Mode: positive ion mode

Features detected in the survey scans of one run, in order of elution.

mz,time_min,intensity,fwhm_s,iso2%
410.778,0.15,9.1e0,9,-
118.948,0.15,7.1e0,12,-
113.940,0.17,7.2e0,24,-
252.856,0.17,7.1e0,7,-
302.856,0.19,1.3e1,13,-
127.971,0.19,6.1e0,12,-
381.842,0.20,1.4e1,13,-
244.886,0.20,9.1e0,8,-
138.976,0.22,2.3e1,34,-
341.815,0.22,1.4e1,10,-
128.949,0.24,2.7e1,11,-
384.844,0.24,1.6e1,22,-
444.761,0.24,1.0e1,9,-
155.973,0.24,1.0e1,7,-
609.609,0.24,6.1e0,7,-
282.057,0.24,5.1e0,11,-
188.978,0.26,1.6e1,9,-
526.721,0.26,7.9e0,6,-
377.832,0.27,7.1e0,6,-
185.989,0.31,1.8e1,12,-
110.977,0.31,1.3e1,28,-
243.884,0.31,9.1e0,10,-
156.005,0.31,5.1e0,8,-
610.648,0.31,4.1e0,5,-
102.507,0.31,3.0e0,13,-
444.772,0.32,1.2e1,9,-
171.148,0.32,6.1e0,9,-
371.787,0.32,4.1e0,13,-
179.071,0.34,8.1e0,12,-
278.895,0.34,8.1e0,11,-
435.753,0.34,7.1e0,8,-
260.890,0.36,9.9e0,9,-
124.960,0.36,7.1e0,8,-
101.096,0.36,5.9e0,19,-
119.975,0.36,4.1e0,5,-
260.881,0.37,9.9e0,14,-
153.125,0.37,7.1e0,8,-
252.855,0.37,6.1e0,9,-
503.706,0.37,6.1e0,5,-
114.071,0.37,4.1e0,10,-
360.782,0.37,3.0e0,9,-
127.965,0.39,8.1e0,7,-
239.906,0.39,7.1e0,13,-
255.856,0.39,4.1e0,11,-
104.952,0.39,4.1e0,6,-
161.971,0.41,1.6e1,17,-
156.968,0.41,1.4e1,15,-
112.955,0.43,1.3e1,18,-
149.951,0.43,1.3e1,7,-
183.968,0.43,7.1e0,9,-
124.956,0.46,1.0e1,21,-
282.049,0.46,9.5e0,9,-
491.746,0.46,6.1e0,8,-
100.960,0.48,2.0e1,7,-
102.968,0.48,1.0e1,17,-
155.971,0.49,1.1e1,8,-
165.980,0.51,6.1e0,7,-
223.061,0.53,1.4e1,6,-
178.992,0.53,1.1e1,10,-
223.989,0.53,1.0e1,6,-
354.841,0.53,9.1e0,5,-
147.953,0.54,2.7e1,12,-
126.971,0.54,1.3e1,9,-
159.965,0.54,1.2e1,11,-
178.988,0.54,1.1e1,10,-
196.000,0.54,5.1e0,5,-
195.914,0.56,1.0e1,13,-
256.845,0.56,6.1e0,11,-
220.436,0.56,5.1e0,9,-
149.026,0.56,5.1e0,9,-
188.978,0.58,1.8e1,13,-
117.937,0.58,1.4e1,13,-
156.971,0.58,1.1e1,6,-
258.893,0.58,1.1e1,9,-
124.956,0.58,1.0e1,21,-
153.125,0.58,7.1e0,6,-
300.860,0.60,1.3e1,11,-
339.814,0.60,1.1e1,7,-
101.009,0.60,7.3e0,6,-
285.838,0.60,5.4e0,10,-
382.842,0.61,1.7e1,6,-
109.968,0.61,8.1e0,17,-
148.935,0.61,6.1e0,7,-
499.744,0.61,5.1e0,8,-
140.950,0.63,2.4e1,7,-
383.840,0.63,1.6e1,17,-
117.933,0.63,1.5e1,10,-
224.065,0.63,4.1e0,6,-
125.964,0.65,2.3e1,9,-
298.082,0.65,1.7e1,8,-
381.844,0.65,1.5e1,6,-
113.966,0.66,2.0e1,6,-
267.891,0.66,1.2e1,8,-
113.936,0.66,7.3e0,6,-
112.114,0.70,2.6e1,6,-
134.080,0.92,1.9e1,6,-
177.061,0.94,2.5e1,8,-
340.985,0.95,1.8e1,10,-
133.100,0.95,1.8e1,8,-
294.984,0.97,2.6e1,5,-
513.973,0.99,2.3e1,5,-
273.970,1.07,1.9e1,8,-
293.002,1.07,1.6e1,4,-
157.009,1.07,1.2e1,10,-
115.085,1.07,1.0e1,6,-
144.966,1.09,1.7e1,9,-
187.979,1.09,1.4e1,6,-
125.970,1.11,1.6e1,9,-
378.853,1.11,1.0e1,9,-
126.971,1.12,2.4e1,18,-
271.972,1.14,2.8e1,9,-
128.952,1.14,2.7e1,12,-
231.974,1.14,2.2e1,10,-
159.073,1.16,2.4e1,8,-
160.952,1.16,2.1e1,6,-
380.854,1.16,1.2e1,9,-
142.963,1.17,2.2e1,14,-
159.964,1.17,1.0e1,8,-
101.507,1.17,7.1e0,8,-
113.965,1.19,2.3e1,21,-
103.960,1.19,1.3e1,15,-
157.970,1.21,8.8e0,6,-
110.008,1.22,1.2e1,13,-
108.963,1.24,1.0e1,12,-
448.761,1.24,6.1e0,13,-
339.821,1.26,1.1e1,9,-
298.085,1.28,1.6e1,18,-
176.113,1.28,1.4e1,13,-
377.840,1.28,1.0e1,13,-
263.014,1.29,1.5e1,7,-
112.956,1.29,8.1e0,28,-
103.964,1.31,1.5e1,8,-
140.956,1.33,1.7e1,4,-
156.079,1.33,8.1e0,6,-
380.834,1.34,1.3e1,8,-
124.040,1.36,2.5e1,4,-
161.974,1.36,1.7e1,14,-
144.961,1.38,2.0e1,6,-
114.957,1.39,2.5e1,13,-
495.959,1.39,2.0e1,8,-
133.973,1.39,9.0e0,5,-
124.956,1.39,7.9e0,15,-
380.840,1.41,1.4e1,21,-
130.970,1.41,1.4e1,5,-
271.966,1.41,7.1e0,8,-
147.949,1.43,2.7e1,8,-
161.968,1.43,2.6e1,10,-
138.974,1.43,2.1e1,9,-
128.032,1.43,1.1e1,20,-
116.952,1.48,1.3e1,22,-
110.972,1.48,1.0e1,10,-
153.124,1.48,9.1e0,11,-
135.973,1.48,5.1e0,12,-
406.139,1.50,1.9e1,7,-
133.974,1.50,1.6e1,13,-
362.009,1.50,9.1e0,11,-
145.051,1.51,2.0e1,6,-
108.963,1.51,1.1e1,6,-
416.011,1.53,1.6e1,6,-
128.029,1.53,1.4e1,6,-
140.951,1.55,2.0e1,4,-
282.055,1.55,1.0e1,10,-
100.012,1.55,9.7e0,12,-
115.088,1.56,1.9e1,8,-
406.128,1.56,1.3e1,7,-
101.507,1.56,1.2e1,9,-
221.084,1.56,1.1e1,16,-
408.144,1.58,2.0e1,6,-
195.919,1.58,1.4e1,8,-
270.098,1.60,1.5e1,5,-
235.975,1.62,1.4e1,8,-
108.960,1.62,1.1e1,5,-
146.955,1.62,9.2e0,9,-
170.082,1.62,9.1e0,8,-
102.090,1.62,8.1e0,8,-
200.970,1.63,1.6e1,8,-
155.969,1.63,1.4e1,10,-
382.838,1.65,1.7e1,9,-
262.895,1.65,5.0e0,6,-
126.972,1.67,1.3e1,7,-
391.289,1.68,9.1e0,8,-
424.120,1.70,2.6e1,6,-
197.920,1.70,5.1e0,10,-
300.866,1.72,1.2e1,7,-
113.941,1.72,9.0e0,8,-
217.945,1.72,7.1e0,6,-
265.121,1.72,5.1e0,6,-
130.969,1.73,2.5e1,13,-
182.962,1.75,2.6e1,16,-
103.962,1.77,1.8e1,20,-
382.832,1.77,1.2e1,9,-
112.956,1.77,8.1e0,7,-
125.967,1.79,2.4e1,9,-
161.970,1.79,1.7e1,14,-
124.041,1.79,1.1e1,5,-
298.860,1.79,7.1e0,10,-
185.987,1.80,2.2e1,6,-
133.977,1.84,1.4e1,8,-
159.974,1.85,1.3e1,8,-
223.988,1.87,1.4e1,7,-
128.033,1.87,1.1e1,9,-
221.087,1.92,1.2e1,10,-
308.087,1.94,2.5e1,13,-
147.952,1.94,1.8e1,7,-
179.069,1.94,1.1e1,4,-
125.964,1.96,2.6e1,8,-
126.972,1.96,1.4e1,9,-
146.955,1.96,1.2e1,16,-
128.952,1.97,2.4e1,11,-
108.513,1.97,5.1e0,8,-
112.954,1.99,1.2e1,5,-
188.980,1.99,1.0e1,12,-
297.860,1.99,6.3e0,9,-
508.993,2.01,2.4e1,4,-
380.840,2.01,1.5e1,8,-
145.046,2.01,1.1e1,11,-
294.992,2.01,5.1e0,8,-
241.154,2.02,1.3e1,9,-
175.120,2.04,1.5e1,16,-
102.507,2.04,8.1e0,14,-
155.004,2.06,1.4e1,9,-
444.752,2.09,5.1e0,10,-
178.991,2.11,1.5e1,9,-
116.953,2.11,1.2e1,9,-
403.113,2.11,1.2e1,6,-
301.849,2.11,1.1e1,6,-
1225.376,2.11,1.0e1,6,-
260.886,2.11,1.0e1,11,-
114.052,2.11,9.3e0,14,-
347.830,2.11,9.1e0,6,-
108.962,2.13,1.9e1,38,-
386.847,2.13,1.7e1,10,-
302.853,2.13,1.2e1,5,-
110.976,2.13,1.0e1,8,-
380.835,2.14,2.0e1,18,-
267.893,2.14,1.6e1,11,-
187.919,2.14,1.1e1,9,-
343.822,2.14,6.1e0,4,-
385.850,2.16,1.9e1,8,-
195.923,2.16,1.2e1,6,-
103.961,2.16,1.0e1,18,-
149.953,2.16,8.1e0,8,-
114.071,2.16,5.1e0,7,-
130.965,2.18,2.3e1,10,-
378.841,2.18,1.0e1,7,-
357.044,2.19,2.2e1,10,-
522.186,2.19,1.7e1,8,-
118.965,2.19,8.1e0,8,-
127.039,2.21,2.6e1,4,-
175.117,2.21,1.1e1,10,-
223.986,2.21,9.1e0,7,-
102.965,2.21,7.1e0,22,-
322.110,2.23,1.7e1,5,-
147.951,2.24,2.1e1,4,-
112.956,2.24,1.5e1,23,-
144.964,2.24,1.4e1,12,-
130.047,2.24,9.1e0,9,-
156.995,2.24,8.1e0,8,-
448.768,2.24,5.1e0,6,-
126.969,2.26,1.7e1,18,-
117.933,2.26,1.5e1,33,-
119.955,2.26,1.5e1,10,-
156.967,2.26,1.3e1,14,-
384.840,2.28,1.4e1,6,-
182.961,2.30,2.7e1,27,-
100.960,2.31,1.8e1,19,-
110.976,2.31,1.3e1,7,-
155.969,2.31,1.2e1,31,-
234.039,2.31,1.2e1,7,-
128.033,2.31,1.1e1,9,-
161.972,2.33,1.3e1,17,-
195.996,2.35,8.1e0,10,-
381.836,2.36,1.0e1,9,-
185.987,2.38,2.3e1,13,-
111.021,2.38,4.1e0,9,-
195.924,2.40,1.6e1,5,-
260.881,2.40,8.9e0,10,-
377.832,2.41,1.1e1,11,-
184.925,2.41,8.1e0,8,-
171.146,2.41,5.1e0,7,-
298.853,2.43,1.7e1,13,-
103.961,2.43,1.1e1,11,-
185.926,2.43,8.1e0,11,-
135.970,2.45,1.5e1,33,-
297.083,2.47,2.5e1,8,-
116.948,2.48,6.1e0,12,-
145.048,2.50,2.3e1,6,-
267.900,2.52,2.1e1,15,-
126.967,2.52,1.4e1,13,-
379.843,2.52,1.0e1,6,-
265.862,2.52,9.2e0,8,-
109.029,2.53,2.3e1,9,-
383.837,2.53,1.9e1,19,-
159.969,2.53,1.0e1,7,-
313.907,2.53,9.1e0,13,-
382.836,2.55,2.2e1,34,-
118.963,2.55,9.1e0,7,-
147.078,2.55,7.1e0,8,-
124.957,2.57,1.3e1,6,-
342.809,2.57,1.1e1,5,-
378.834,2.57,1.1e1,7,-
178.995,2.58,2.2e1,17,-
110.974,2.58,1.4e1,7,-
146.957,2.58,1.3e1,10,-
149.936,2.58,1.2e1,4,-
386.847,2.58,1.2e1,10,-
109.970,2.58,1.1e1,13,-
377.841,2.58,1.0e1,10,-
116.974,2.58,8.1e0,7,-
130.050,2.60,1.3e1,11,-
178.991,2.62,1.5e1,16,-
130.966,2.64,2.4e1,16,-
155.001,2.64,1.5e1,9,-
464.124,2.64,8.1e0,10,-
101.098,2.64,5.4e0,11,-
158.081,2.65,2.0e1,7,-
185.982,2.67,2.3e1,18,-
342.994,2.69,2.2e1,6,-
187.929,2.69,1.1e1,9,-
102.504,2.70,1.2e1,14,-
161.969,2.72,1.0e1,9,-
113.936,2.72,7.3e0,8,-
380.838,2.74,2.2e1,6,-
149.934,2.74,1.3e1,12,-
116.971,2.77,1.4e1,6,-
385.838,2.77,1.4e1,10,-
382.839,2.79,1.9e1,12,-
159.966,2.79,1.5e1,12,-
381.833,2.79,1.3e1,18,-
147.952,2.82,1.3e1,23,-
281.049,2.84,1.2e1,8,-
188.980,2.86,1.3e1,9,-
145.045,2.86,1.3e1,10,-
380.832,2.87,2.4e1,5,-
126.969,2.87,1.3e1,14,-
175.118,2.87,9.1e0,15,-
391.287,2.91,7.1e0,8,-
114.054,2.93,2.1e1,4,-
149.940,2.93,9.7e0,11,-
221.080,2.96,1.2e1,4,-
103.961,2.96,9.1e0,10,-
110.975,2.98,1.3e1,41,-
108.516,2.98,1.3e1,66,-
297.077,2.99,2.6e1,9,-
112.960,2.99,2.0e1,7,-
142.955,2.99,1.5e1,9,-
339.822,3.01,1.0e1,15,-
161.967,3.01,9.1e0,8,-
385.839,3.03,1.8e1,11,-
119.958,3.06,1.5e1,7,-
182.965,3.08,2.6e1,8,-
343.886,3.08,8.1e0,6,-
124.958,3.11,1.4e1,40,-
196.045,3.13,2.1e1,7,-
385.851,3.15,1.6e1,8,-
236.938,3.15,1.5e1,9,-
127.039,3.15,1.3e1,6,-
281.050,3.16,1.7e1,10,-
125.022,3.16,1.1e1,4,-
142.989,3.20,2.6e1,20,-
119.960,3.20,1.3e1,17,-
159.969,3.20,1.2e1,14,-
153.957,3.21,1.5e1,9,-
211.432,3.21,1.0e1,11,-
118.965,3.21,7.7e0,9,-
297.077,3.23,1.9e1,5,-
221.085,3.23,9.1e0,6,-
153.966,3.23,7.3e0,9,-
382.839,3.25,2.0e1,14,-
185.989,3.27,2.1e1,16,-
185.925,3.27,1.1e1,12,-
112.016,3.27,1.1e1,6,-
125.963,3.28,2.7e1,14,-
158.003,3.28,1.7e1,10,-
381.835,3.28,1.2e1,13,-
178.992,3.30,2.0e1,7,-
142.959,3.30,1.1e1,10,-
103.962,3.30,1.1e1,14,-
445.135,3.32,2.3e1,7,-
380.836,3.32,2.0e1,11,-
304.848,3.32,1.1e1,16,-
161.975,3.32,8.1e0,7,-
146.952,3.33,1.1e1,8,-
155.969,3.33,1.0e1,13,-
378.844,3.35,1.3e1,8,-
108.963,3.37,1.9e1,46,-
386.842,3.37,1.7e1,12,-
127.040,3.37,1.4e1,9,-
102.961,3.37,1.2e1,11,-
391.275,3.37,1.1e1,7,-
145.049,3.38,2.5e1,13,-
378.844,3.40,1.3e1,8,-
112.017,3.40,1.0e1,4,-
379.839,3.45,8.1e0,6,-
142.990,3.47,2.2e1,11,-
126.967,3.47,1.4e1,23,-
153.960,3.47,1.3e1,14,-
109.513,3.47,6.1e0,11,-
147.947,3.49,2.1e1,16,-
384.837,3.49,2.0e1,19,-
